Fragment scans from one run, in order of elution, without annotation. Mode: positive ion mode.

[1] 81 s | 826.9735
216.9585 49
245.8905 80
263.9054 49
266.8806 48
329.9810 50
335.9159 56
339.8988 50
356.8963 55
357.9837 68
359.9067 58
366.9445 52
467.9471 50
581.9286 82
826.9770 100

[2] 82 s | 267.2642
98.9868 100
127.1437 68
131.0010 82
133.0063 52
139.0387 77
149.1354 79
161.0954 73
208.1297 50
210.8750 57
229.2223 82
249.0944 91
249.2578 66
261.0609 84
265.1380 86

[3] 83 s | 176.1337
96.0759 10
98.0918 49
113.0975 52
116.9742 44
139.9554 54
141.0879 49
142.0943 52
143.1044 54
148.9871 11
152.9781 21
157.1066 39
158.1171 100
174.1413 41

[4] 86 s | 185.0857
109.0642 21
122.0344 18
124.0810 14
125.0539 19
125.9793 12
128.9655 16
137.0649 19
137.9681 20
141.9558 23
143.0923 16
143.9494 20
151.9998 24
167.0141 21
183.1001 100

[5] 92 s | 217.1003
80.9365 27
115.0533 23
124.0899 27
144.0778 63
145.0824 23
158.0833 43
173.1000 32
174.9957 35
177.0068 44
181.1221 27
183.1024 33
200.0974 24
215.0716 25
217.1043 100

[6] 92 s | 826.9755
263.0872 36
265.9225 38
350.9877 34
421.1546 35
430.9643 41
489.0862 46
583.9368 35
594.9873 37
733.8926 41
761.4601 33
765.2487 40
767.9101 36
770.5105 42
826.9709 100

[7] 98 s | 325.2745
156.0777 61
210.9064 52
236.9883 39
264.9140 55
265.0630 43
265.1407 37
267.1635 38
267.2741 45
277.1044 40
280.9307 61
284.2596 56
285.2850 100
323.1365 42
323.2617 38

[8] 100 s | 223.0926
114.9572 25
123.0808 37
141.9553 35
170.0861 25
172.0932 24
174.1146 31
182.9789 38
190.0687 30
192.9993 41
201.0161 29
205.0286 35
207.0569 62
216.0240 39
223.0922 100

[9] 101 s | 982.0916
150.0527 35
180.0682 36
250.9222 45
301.8201 33
555.9863 37
563.9878 34
572.3130 36
583.8593 43
658.9718 48
855.8645 39
922.0447 100
923.0118 41
943.9897 63
944.0753 35

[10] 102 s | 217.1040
129.0491 43
137.0951 12
144.0792 96
144.1154 12
183.0961 32
186.9347 36
194.0154 52
198.1259 36
199.9509 31
201.1036 25
217.1053 100

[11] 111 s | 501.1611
181.0632 32
184.0534 26
233.1498 29
251.0485 18
251.1273 22
330.2013 33
341.2354 23
361.1837 32
372.1512 23
387.8903 21
415.2856 34
432.9373 27
468.8081 36
501.1543 100

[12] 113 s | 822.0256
156.0579 100
180.1538 80
208.8249 69
296.0807 71
456.4501 56
461.9516 69
468.2007 56
488.0479 75
554.9032 60
563.9078 69
610.0527 65
646.9341 55
662.9478 69
765.0338 65

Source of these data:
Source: Homo sapiens
Mass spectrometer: maXis
Material: skin swab
Project: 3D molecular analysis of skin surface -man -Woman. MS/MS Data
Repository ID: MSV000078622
